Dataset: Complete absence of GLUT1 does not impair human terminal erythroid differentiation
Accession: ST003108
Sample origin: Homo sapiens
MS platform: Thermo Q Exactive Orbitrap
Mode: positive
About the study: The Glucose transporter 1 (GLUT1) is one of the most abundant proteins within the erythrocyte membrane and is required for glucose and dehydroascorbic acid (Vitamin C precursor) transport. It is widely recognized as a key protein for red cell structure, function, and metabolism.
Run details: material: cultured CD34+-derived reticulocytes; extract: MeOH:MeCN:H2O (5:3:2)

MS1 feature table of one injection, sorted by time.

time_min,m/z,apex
2.11,327.2707,2.7e4
2.11,822.6333,2.6e4
2.11,415.1671,2.4e4
2.11,183.1741,2.3e4
2.11,132.0767,1.9e4
2.11,592.3958,1.8e4
2.11,822.5623,1.8e4
2.11,369.3513,1.5e4
2.11,738.5042,1.5e4
2.11,415.3024,1.5e4
2.11,359.2182,1.4e4
2.11,371.2763,1.3e4
2.11,347.1824,1.1e4
2.12,601.3464,2.1e5
2.12,810.5951,1.9e5
2.12,818.6015,1.8e5
2.12,764.5201,1.4e5
2.12,774.5367,1.2e5
2.12,828.5495,1.2e5
2.12,768.5855,1.1e5
2.12,778.5334,1.0e5
2.12,754.5334,1.0e5
2.12,792.5497,7.8e4
2.12,770.6014,6.7e4
2.12,794.6008,6.2e4
2.12,833.6489,6.0e4
2.12,340.2468,5.9e4
2.12,751.5715,5.7e4
2.12,450.3545,5.7e4
2.12,790.5329,5.7e4
2.12,792.5859,5.5e4
2.12,788.5536,5.2e4
2.12,824.5781,5.0e4
2.12,796.5433,4.8e4
2.12,786.5027,4.4e4
2.12,840.5715,4.1e4
2.12,752.5182,4.0e4
2.12,802.5324,3.9e4
2.12,341.2502,3.6e4
2.12,728.5192,3.6e4
2.12,379.2470,3.4e4
2.12,796.5806,3.4e4
2.12,788.5163,3.1e4
2.12,800.5493,3.1e4
2.12,794.5289,3.1e4
2.12,748.5254,3.1e4
2.12,820.5185,2.8e4
2.12,367.2630,2.8e4
2.12,807.6300,2.6e4
2.12,363.2634,2.5e4
2.12,672.4559,2.3e4
2.12,844.6175,2.3e4
2.12,259.0936,2.2e4
2.12,838.6309,1.9e4
2.12,812.5414,1.8e4
2.12,722.5103,1.6e4
2.12,459.3286,1.5e4
2.12,289.1768,1.2e4
2.12,221.1169,2.4e5
2.12,299.0612,2.2e5
2.12,282.0499,1.7e5
2.12,360.3617,1.4e5
2.12,283.0473,1.2e5
2.12,207.0319,1.0e5
2.12,248.0584,9.3e4
2.12,147.0438,7.4e4
2.12,323.0764,7.0e4
2.12,165.0544,6.4e4
2.12,140.0680,5.3e4
2.12,264.0896,4.4e4
2.12,333.1456,3.9e4
2.12,300.0601,3.6e4
2.12,361.2340,2.4e4
2.12,339.1326,2.1e4
2.12,241.1406,2.1e4
2.12,355.1919,2.0e4
2.13,270.3149,1.9e5
2.13,337.0741,1.9e5
2.13,293.1740,1.4e5
2.13,454.3880,1.4e5
2.13,337.2341,1.3e5
2.13,430.3896,1.1e5
2.13,307.1873,9.3e4
2.13,236.1641,7.9e4
2.13,337.1037,7.4e4
2.13,332.2787,6.7e4
2.13,315.0923,5.6e4
2.13,302.2319,5.0e4
2.13,427.1935,4.7e4
2.13,285.2054,4.1e4
2.13,209.1533,3.2e4
2.13,526.2922,2.6e4
2.13,389.3518,2.2e4
2.13,342.3723,1.9e4
2.13,121.1013,1.8e4
2.13,623.3280,1.8e4
2.13,417.1675,1.8e4
2.13,291.1928,1.4e4
2.13,305.2316,1.3e4
2.14,376.3049,1.7e5
2.14,381.2603,1.5e5
2.14,420.3309,1.3e5
2.14,284.2942,1.2e5
2.14,191.1791,1.2e5
2.14,425.2864,8.6e4
2.14,464.3574,7.8e4
2.14,135.1167,5.7e4
2.14,469.3127,5.6e4
2.14,404.3363,5.5e4
2.14,360.3100,5.1e4
2.14,252.1196,4.8e4
2.14,151.0965,4.4e4
2.14,269.1279,4.4e4
2.14,526.4460,3.2e4
2.14,341.2674,2.8e4
2.14,448.3623,2.7e4
2.14,213.1845,2.4e4
2.14,369.3833,2.1e4
2.14,197.1897,1.5e4
2.15,123.0791,2.4e5
2.15,72.0690,2.3e5
2.15,82.0532,1.9e5
2.15,126.1026,1.1e5
2.15,339.2499,1.1e5
2.15,98.0717,8.4e4
2.15,110.0715,7.2e4
2.15,97.0765,7.1e4
2.15,95.0609,5.7e4
2.15,71.0612,5.1e4
2.15,120.0557,3.4e4
2.15,138.1024,3.1e4
2.15,155.1289,3.1e4
2.15,167.1289,2.2e4
2.15,76.0400,1.9e4
2.15,117.0660,1.6e4
2.15,197.1030,1.6e4
2.15,86.0607,1.4e4
2.16,195.1013,2.6e5
2.16,87.0923,1.4e5
2.16,167.0701,1.3e5
2.16,354.1907,1.2e5
2.16,429.0879,7.6e4
2.16,465.1091,7.3e4
2.16,128.1182,6.1e4
2.16,193.1221,3.9e4
2.16,225.0425,2.2e4
2.16,279.1585,1.4e4
2.16,323.1587,2.5e5
2.16,487.0909,1.6e5
2.16,447.0984,1.2e5
2.16,357.2780,8.1e4
2.16,510.1669,6.1e4
2.16,482.1354,6.0e4
2.16,371.1675,3.9e4
2.16,424.3623,1.5e4
2.16,213.1460,1.1e4
2.16,363.2502,9.9e3
2.16,174.1275,7.4e3
2.17,281.1742,1.8e5
2.17,303.1561,1.4e5
2.17,327.2135,6.0e4
2.17,391.1459,3.3e4
2.17,281.1645,3.0e4
2.17,570.4726,3.0e4
2.17,381.1173,2.4e4
2.17,322.2581,1.3e4
2.17,305.2446,1.2e4
2.17,468.3886,1.1e4
2.17,327.2505,1.1e4
2.17,798.5288,1.0e4
2.17,414.2689,9.9e3
2.18,502.2918,1.3e5
2.18,524.2739,3.4e4
2.18,186.1850,1.7e4
2.18,492.4041,1.2e4
2.19,255.2313,7.2e4
2.19,547.4824,6.1e4
2.19,197.1509,4.1e4
2.19,237.2209,3.7e4
2.19,227.2001,2.1e4
2.20,359.3413,6.1e4
2.20,312.3617,5.1e4
2.20,319.2238,3.5e4
2.20,342.2995,1.4e4
2.20,95.0860,1.1e4
2.21,623.3539,2.0e5
2.21,618.3986,1.7e5
2.21,122.0714,1.4e5
2.21,111.0919,1.1e5
2.21,293.2080,1.1e5
2.21,271.2261,6.2e4
2.21,253.2157,6.2e4
2.21,137.0820,5.5e4
2.21,514.3940,5.0e4
2.21,124.0506,4.9e4
2.21,138.0660,4.9e4
2.21,470.3678,4.9e4
2.21,153.1132,4.1e4
2.21,161.0820,3.9e4
2.21,148.0867,2.6e4
